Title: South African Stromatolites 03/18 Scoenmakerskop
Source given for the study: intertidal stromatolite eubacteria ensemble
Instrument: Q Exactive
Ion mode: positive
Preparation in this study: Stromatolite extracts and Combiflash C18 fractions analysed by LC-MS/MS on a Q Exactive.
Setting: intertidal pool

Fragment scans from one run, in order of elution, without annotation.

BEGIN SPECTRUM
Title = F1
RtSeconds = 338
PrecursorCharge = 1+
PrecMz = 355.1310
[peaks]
82.9450 -- 6
90.9770 -- 7
117.9429 -- 4
267.7838 -- 4
308.9012 -- 12
341.7549 -- 5
355.1311 -- 100
END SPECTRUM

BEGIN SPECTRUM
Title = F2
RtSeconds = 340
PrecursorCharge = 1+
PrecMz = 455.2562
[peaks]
115.9683 -- 2
120.9791 -- 2
129.1041 -- 3
167.9248 -- 3
252.1115 -- 3
280.2431 -- 3
321.1832 -- 25
335.1987 -- 18
390.2491 -- 3
427.2592 -- 4
455.2556 -- 100
END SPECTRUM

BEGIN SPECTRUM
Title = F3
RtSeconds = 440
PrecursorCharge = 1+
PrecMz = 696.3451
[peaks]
78.0598 -- 4
116.0892 -- 5
129.8539 -- 4
147.1171 -- 11
288.9218 -- 4
337.0235 -- 35
393.0866 -- 24
432.9336 -- 5
469.1171 -- 15
525.1813 -- 42
581.2430 -- 100
637.3069 -- 69
END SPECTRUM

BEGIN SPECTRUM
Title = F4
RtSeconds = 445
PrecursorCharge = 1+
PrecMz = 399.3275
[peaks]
81.0702 -- 8
97.0649 -- 83
107.0857 -- 7
109.0650 -- 100
109.1015 -- 12
123.0806 -- 10
127.1116 -- 9
133.1013 -- 6
135.1170 -- 6
147.1172 -- 6
185.1341 -- 6
199.0730 -- 6
203.1797 -- 5
295.2434 -- 6
299.1639 -- 5
320.0555 -- 5
381.3149 -- 27
399.3298 -- 76
END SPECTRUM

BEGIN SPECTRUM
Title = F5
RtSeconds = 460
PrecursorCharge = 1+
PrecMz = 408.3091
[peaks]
81.0188 -- 100
90.9768 -- 10
94.0265 -- 47
122.0577 -- 9
136.0737 -- 12
150.0891 -- 23
158.9886 -- 6
164.1050 -- 11
178.1206 -- 18
192.1364 -- 10
206.1518 -- 15
221.1750 -- 29
236.1610 -- 7
250.1777 -- 78
266.1722 -- 8
317.9001 -- 6
333.1876 -- 6
END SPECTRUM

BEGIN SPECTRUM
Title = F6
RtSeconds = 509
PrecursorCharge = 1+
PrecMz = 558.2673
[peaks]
91.0579 -- 2
121.0285 -- 28
130.0293 -- 2
160.0395 -- 47
235.1151 -- 100
329.1560 -- 11
368.1503 -- 5
558.2674 -- 47
END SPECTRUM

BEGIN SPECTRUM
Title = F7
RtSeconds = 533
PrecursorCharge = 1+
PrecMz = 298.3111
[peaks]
87.9771 -- 9
91.9059 -- 6
92.8846 -- 3
123.0786 -- 3
173.9891 -- 17
184.8891 -- 49
200.9566 -- 3
215.9992 -- 8
261.0869 -- 4
298.3107 -- 100
END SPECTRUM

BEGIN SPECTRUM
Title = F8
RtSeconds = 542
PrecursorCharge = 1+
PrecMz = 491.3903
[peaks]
192.1176 -- 1
249.0665 -- 4
250.0708 -- 3
305.1310 -- 8
306.1341 -- 12
361.1928 -- 14
362.1964 -- 38
390.0821 -- 1
417.2556 -- 3
418.2592 -- 18
474.3220 -- 18
491.3861 -- 100
END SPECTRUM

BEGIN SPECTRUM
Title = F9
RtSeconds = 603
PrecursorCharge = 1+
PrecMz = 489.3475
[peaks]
179.0313 -- 4
193.1196 -- 12
211.0579 -- 100
END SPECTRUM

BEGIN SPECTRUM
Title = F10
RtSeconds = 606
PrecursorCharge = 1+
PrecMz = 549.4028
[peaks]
95.0858 -- 5
105.0698 -- 3
107.0853 -- 3
109.1011 -- 3
119.0857 -- 6
121.1010 -- 4
123.1167 -- 3
133.0647 -- 5
133.1013 -- 4
145.1012 -- 3
147.1170 -- 3
157.1012 -- 3
159.1171 -- 3
203.1435 -- 3
209.1328 -- 3
247.1669 -- 3
325.2141 -- 100
508.5450 -- 29
END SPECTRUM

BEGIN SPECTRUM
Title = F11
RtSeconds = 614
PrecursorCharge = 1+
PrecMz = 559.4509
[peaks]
172.8409 -- 2
250.1808 -- 2
261.8069 -- 2
335.1400 -- 3
391.2035 -- 13
447.2647 -- 4
503.3298 -- 5
559.4474 -- 100
END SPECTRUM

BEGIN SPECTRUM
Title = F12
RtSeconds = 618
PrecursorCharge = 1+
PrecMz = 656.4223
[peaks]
91.9029 -- 2
218.1547 -- 2
225.1621 -- 3
367.1460 -- 3
387.1165 -- 17
443.1782 -- 42
470.7022 -- 3
499.2400 -- 100
501.2461 -- 4
555.3026 -- 56
611.3648 -- 35
613.3694 -- 3
END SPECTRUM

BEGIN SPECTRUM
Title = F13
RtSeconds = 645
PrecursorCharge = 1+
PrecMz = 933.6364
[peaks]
75.0898 -- 5
83.0858 -- 7
163.8453 -- 5
351.4293 -- 5
723.8195 -- 6
885.6714 -- 19
915.6325 -- 17
933.6392 -- 100
END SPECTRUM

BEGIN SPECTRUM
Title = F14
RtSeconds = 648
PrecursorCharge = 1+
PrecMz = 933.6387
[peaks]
99.9251 -- 5
102.0403 -- 5
114.0877 -- 6
119.0844 -- 5
129.9483 -- 7
198.0292 -- 5
291.1104 -- 7
397.8354 -- 6
496.8990 -- 7
885.6655 -- 16
915.6253 -- 25
933.6419 -- 100
END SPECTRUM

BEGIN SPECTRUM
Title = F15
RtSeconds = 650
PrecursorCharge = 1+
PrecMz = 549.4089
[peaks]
81.0701 -- 44
93.0700 -- 43
95.0857 -- 63
105.0699 -- 33
107.0858 -- 43
119.0856 -- 70
121.1013 -- 69
123.1170 -- 35
133.0649 -- 100
133.1012 -- 56
139.1120 -- 36
145.1013 -- 45
147.1169 -- 44
157.1014 -- 45
197.1325 -- 37
203.1432 -- 47
209.1327 -- 36
549.4136 -- 73
END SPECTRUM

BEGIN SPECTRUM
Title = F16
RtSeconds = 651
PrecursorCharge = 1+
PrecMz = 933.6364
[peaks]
128.8716 -- 5
139.9778 -- 6
288.9816 -- 7
547.0926 -- 6
885.6708 -- 17
915.6354 -- 21
933.6357 -- 100
END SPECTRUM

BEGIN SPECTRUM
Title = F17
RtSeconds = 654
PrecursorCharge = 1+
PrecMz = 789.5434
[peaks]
91.9043 -- 4
111.1170 -- 4
197.0811 -- 8
205.9912 -- 3
323.1828 -- 30
489.3568 -- 29
508.0155 -- 3
537.7712 -- 3
789.5469 -- 100
END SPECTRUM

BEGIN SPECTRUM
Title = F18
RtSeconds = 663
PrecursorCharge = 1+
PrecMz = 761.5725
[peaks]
158.0444 -- 4
449.4611 -- 6
465.9068 -- 5
477.2243 -- 5
497.0303 -- 5
505.3278 -- 12
523.3402 -- 73
712.2778 -- 5
761.5669 -- 100
END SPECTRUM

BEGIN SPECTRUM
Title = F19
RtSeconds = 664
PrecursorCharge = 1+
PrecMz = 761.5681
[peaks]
91.9043 -- 6
259.7970 -- 4
262.9641 -- 4
372.0283 -- 4
505.3324 -- 16
523.3404 -- 82
761.5697 -- 100
END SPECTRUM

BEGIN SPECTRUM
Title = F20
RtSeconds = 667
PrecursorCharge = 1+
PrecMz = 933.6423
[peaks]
87.0725 -- 1
91.9063 -- 2
132.0398 -- 2
222.1847 -- 2
225.0449 -- 2
358.9334 -- 2
783.9551 -- 2
885.6743 -- 19
915.6297 -- 23
933.6409 -- 100
END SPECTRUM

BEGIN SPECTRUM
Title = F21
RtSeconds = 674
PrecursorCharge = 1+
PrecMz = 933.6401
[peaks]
552.8502 -- 2
625.4268 -- 1
647.3824 -- 3
801.1161 -- 2
883.6640 -- 2
885.6729 -- 27
915.6308 -- 21
915.8049 -- 3
933.6407 -- 100
END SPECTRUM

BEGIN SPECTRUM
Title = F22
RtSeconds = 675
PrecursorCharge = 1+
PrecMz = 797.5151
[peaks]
91.9039 -- 3
93.0462 -- 1
208.1151 -- 1
745.5198 -- 2
749.5493 -- 25
779.5036 -- 23
797.5143 -- 100
END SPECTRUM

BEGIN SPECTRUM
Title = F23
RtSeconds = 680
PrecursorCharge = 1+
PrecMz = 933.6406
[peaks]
91.9055 -- 6
101.9908 -- 3
108.9198 -- 2
148.1723 -- 2
192.1458 -- 2
307.8456 -- 3
359.1684 -- 3
579.3029 -- 3
801.7825 -- 3
885.6703 -- 19
915.6326 -- 27
933.6400 -- 100
END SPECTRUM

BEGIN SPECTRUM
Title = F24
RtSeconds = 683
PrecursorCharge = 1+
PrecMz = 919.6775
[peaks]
79.0547 -- 5
81.0702 -- 10
91.0547 -- 5
91.9003 -- 3
91.9056 -- 7
93.0702 -- 11
95.0857 -- 9
105.0702 -- 8
109.1014 -- 6
115.9558 -- 4
130.1681 -- 4
159.9240 -- 4
641.4556 -- 10
642.5915 -- 4
643.4745 -- 4
774.9142 -- 5
857.6115 -- 5
919.6796 -- 100
END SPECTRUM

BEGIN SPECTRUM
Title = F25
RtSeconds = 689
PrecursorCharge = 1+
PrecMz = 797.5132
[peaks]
91.9023 -- 6
285.9357 -- 5
306.1347 -- 5
669.9796 -- 6
743.1823 -- 6
749.5504 -- 36
779.5072 -- 16
797.5115 -- 100
END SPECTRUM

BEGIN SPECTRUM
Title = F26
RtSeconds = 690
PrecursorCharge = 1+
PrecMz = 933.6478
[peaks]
91.9044 -- 14
101.9293 -- 5
224.2358 -- 7
350.2963 -- 6
362.7556 -- 6
623.8521 -- 8
709.7253 -- 7
747.4495 -- 7
804.1851 -- 8
885.6728 -- 14
915.6248 -- 22
933.6431 -- 100
END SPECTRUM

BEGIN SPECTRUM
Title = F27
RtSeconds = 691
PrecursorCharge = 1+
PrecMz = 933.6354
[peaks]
226.0440 -- 4
346.2093 -- 4
535.9490 -- 5
645.5817 -- 5
671.2795 -- 5
680.5196 -- 5
698.8877 -- 6
856.2192 -- 5
885.6687 -- 15
915.6404 -- 15
933.6403 -- 100
END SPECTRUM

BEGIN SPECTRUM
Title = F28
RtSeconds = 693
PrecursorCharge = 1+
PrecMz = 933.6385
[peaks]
90.0573 -- 2
265.7850 -- 3
320.9819 -- 3
511.2496 -- 4
805.6107 -- 3
885.6738 -- 21
915.6252 -- 17
933.6404 -- 100
END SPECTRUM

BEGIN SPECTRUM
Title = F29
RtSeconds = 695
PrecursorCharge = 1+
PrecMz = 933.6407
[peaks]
130.9998 -- 2
845.2204 -- 3
885.6722 -- 25
915.6259 -- 19
933.6399 -- 100
END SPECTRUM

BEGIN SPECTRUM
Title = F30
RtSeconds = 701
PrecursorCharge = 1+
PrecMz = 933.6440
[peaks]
81.8737 -- 4
91.9061 -- 5
123.1500 -- 4
144.9300 -- 4
885.6703 -- 14
915.6221 -- 16
933.6424 -- 100
END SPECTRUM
